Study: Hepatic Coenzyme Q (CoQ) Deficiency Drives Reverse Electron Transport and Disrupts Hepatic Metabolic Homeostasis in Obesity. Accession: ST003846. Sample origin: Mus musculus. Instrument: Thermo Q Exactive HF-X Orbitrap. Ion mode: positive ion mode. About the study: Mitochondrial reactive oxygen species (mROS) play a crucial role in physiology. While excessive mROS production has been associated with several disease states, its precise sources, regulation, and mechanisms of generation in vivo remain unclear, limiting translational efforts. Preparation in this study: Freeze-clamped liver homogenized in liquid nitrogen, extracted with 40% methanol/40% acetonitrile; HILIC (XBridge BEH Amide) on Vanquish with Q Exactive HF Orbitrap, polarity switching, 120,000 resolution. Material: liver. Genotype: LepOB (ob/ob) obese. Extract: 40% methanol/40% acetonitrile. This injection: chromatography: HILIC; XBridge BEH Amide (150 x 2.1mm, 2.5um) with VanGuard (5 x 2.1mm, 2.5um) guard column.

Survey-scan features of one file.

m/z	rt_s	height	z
144.102	272	1.1e6	1
176.139	272	7.0e5	1
221.035	272	5.4e5	1
140.068	273	1.1e7	1
257.147	273	5.9e6	1
118.110	274	2.6e5	1
156.042	274	2.4e5	1
129.102	281	5.2e5	1
235.913	281	3.9e5	1
122.081	281	2.5e5	1
173.079	282	1.9e6	1
169.986	282	9.5e5	-
233.915	282	4.5e5	-
121.966	284	2.5e5	-
150.058	286	2.8e5	1
162.009	290	2.3e5	-
179.035	291	1.2e6	-
74.097	291	8.3e5	1
297.202	291	5.2e5	1
267.968	291	4.3e5	-
269.966	291	3.5e5	-
253.176	291	1.9e5	1
341.228	291	1.9e5	-
199.101	294	2.5e5	-
138.055	297	2.2e6	1
168.044	298	2.1e5	-
128.026	301	2.6e5	-
398.033	304	3.6e5	-
148.097	304	2.4e5	1
376.051	306	1.9e5	-
126.022	308	4.7e7	1
251.037	308	2.1e6	1
108.012	308	1.4e6	1
127.025	308	1.1e6	-
127.021	308	4.0e5	-
143.049	308	3.9e5	-
523.048	308	2.4e5	-
501.066	308	2.1e5	-
148.004	309	3.1e6	1
204.996	309	1.3e6	-
246.022	309	3.5e5	-
288.983	309	3.3e5	1
413.998	309	2.8e5	1
127.019	309	2.0e5	-
104.107	310	5.1e7	1
105.111	310	3.3e6	1
388.254	310	5.5e5	1
245.972	310	3.4e5	1
310.965	310	2.4e5	-
432.280	310	1.9e5	1
305.157	312	3.0e6	1
300.202	312	1.7e6	1
344.228	312	1.2e6	1
349.183	312	8.5e5	1
262.165	312	4.7e5	1
327.201	312	4.3e5	1
393.209	312	2.4e5	1
283.175	313	2.0e6	1
160.037	313	8.2e5	1
182.081	313	3.0e5	1
138.055	314	8.1e6	1
261.131	314	5.8e6	1
181.029	314	4.1e6	1
157.975	314	1.8e5	-
140.002	315	9.6e6	1
180.979	315	1.8e6	1
165.051	315	2.7e5	1
143.995	315	2.0e5	-
204.123	317	6.8e7	1
226.105	317	3.6e6	1
167.032	317	1.1e6	1
85.029	317	6.0e5	1
145.050	317	4.3e5	1
205.121	317	2.5e5	-
344.984	317	2.1e5	1
256.964	317	2.1e5	1
138.968	317	1.9e5	1
308.108	317	1.9e5	1
104.993	318	1.6e6	1
98.976	318	1.3e6	1
262.981	318	1.2e6	1
186.995	318	4.5e5	1
338.968	318	2.9e5	1
297.991	318	2.6e5	-
220.971	318	2.4e5	-
302.974	318	1.8e5	-
217.105	319	7.1e6	1
200.023	319	1.2e6	1
222.005	319	3.3e5	1
233.915	319	3.0e5	1
104.071	322	1.4e6	1
130.086	322	7.7e5	-
184.090	322	7.2e5	1
162.050	322	5.5e5	-
141.066	322	3.9e5	1
216.054	322	2.6e5	1
238.036	322	1.8e5	-
118.087	323	4.0e6	1
72.081	323	1.2e6	1
144.982	325	5.9e6	1
179.035	325	6.9e5	1
105.954	325	5.0e5	-
103.956	326	1.0e6	-
205.068	327	7.3e5	1
383.116	327	6.8e5	1
121.966	327	5.0e5	-
162.009	327	2.8e5	1
123.965	327	2.2e5	-
301.021	331	2.3e5	-
203.053	332	2.6e7	1
248.149	332	7.2e6	1
137.071	332	5.5e6	1
279.039	332	1.5e6	1
290.076	332	6.9e5	2
399.081	332	4.4e5	1
158.997	332	3.8e5	1
459.102	332	3.2e5	1
219.027	332	2.5e5	1
219.018	332	2.3e5	-
270.131	332	2.2e5	-
339.060	332	2.1e5	1
120.102	333	1.6e6	1
200.044	333	3.1e5	-
413.138	336	3.9e5	1
186.009	336	2.7e5	-
116.071	337	4.9e6	1
155.043	337	2.8e5	-
160.035	338	2.0e5	-
204.134	340	2.1e5	1
252.078	341	1.5e6	1
268.052	341	3.3e5	1
230.096	343	3.3e6	1
186.106	343	3.3e5	1
104.993	344	1.8e6	1
186.995	344	4.9e5	1
177.007	344	2.0e5	-
344.985	344	2.0e5	1
158.013	346	1.9e6	-
262.981	346	1.2e6	1
198.989	346	3.9e5	1
220.971	346	2.3e5	-
173.079	347	1.9e6	1
128.954	347	1.0e6	-
199.001	347	2.9e5	1
144.982	349	3.3e6	1
103.956	349	5.1e5	-
121.966	349	3.2e5	-
105.954	349	2.5e5	-
245.107	350	3.3e6	1
144.928	350	6.1e5	-
184.090	350	4.7e5	-
267.089	350	2.3e5	-
278.956	351	3.8e5	-
202.969	351	2.8e5	-
179.035	351	2.0e5	-
283.063	353	1.1e7	1
321.018	353	2.9e6	1
261.945	353	9.9e5	1
322.134	353	2.7e5	-
381.040	353	2.5e5	-
350.896	353	1.8e5	-
218.943	354	3.2e6	1
316.920	354	3.0e6	1
430.871	354	2.1e6	-
294.929	354	1.3e6	1
290.884	354	1.2e6	-
414.897	354	1.1e6	1
392.906	354	1.1e6	1
530.846	354	1.1e6	-
512.874	354	6.5e5	-
192.907	354	6.0e5	-
336.890	354	4.9e5	-
238.913	354	4.1e5	-
418.995	354	3.6e5	-
409.183	354	2.7e5	1
96.926	354	2.3e5	-
374.827	354	2.3e5	-
356.855	354	2.2e5	-
454.832	354	1.8e5	-
136.940	355	4.5e7	1
234.917	355	2.3e7	1
332.894	355	1.6e7	1
176.875	355	7.7e6	1
94.930	355	2.5e6	-
528.848	355	2.4e6	-
432.869	355	7.0e5	-
372.829	355	6.6e5	-
196.953	355	4.9e5	1
610.851	355	4.4e5	-
470.806	355	4.0e5	-
96.928	355	3.9e5	-
292.882	355	3.4e5	-
140.936	355	2.8e5	-
490.883	355	2.5e5	-
568.784	355	2.4e5	-
514.872	355	2.2e5	-
472.805	355	1.8e5	-
486.838	355	1.8e5	-
321.131	356	2.2e6	-
365.157	356	9.4e5	1
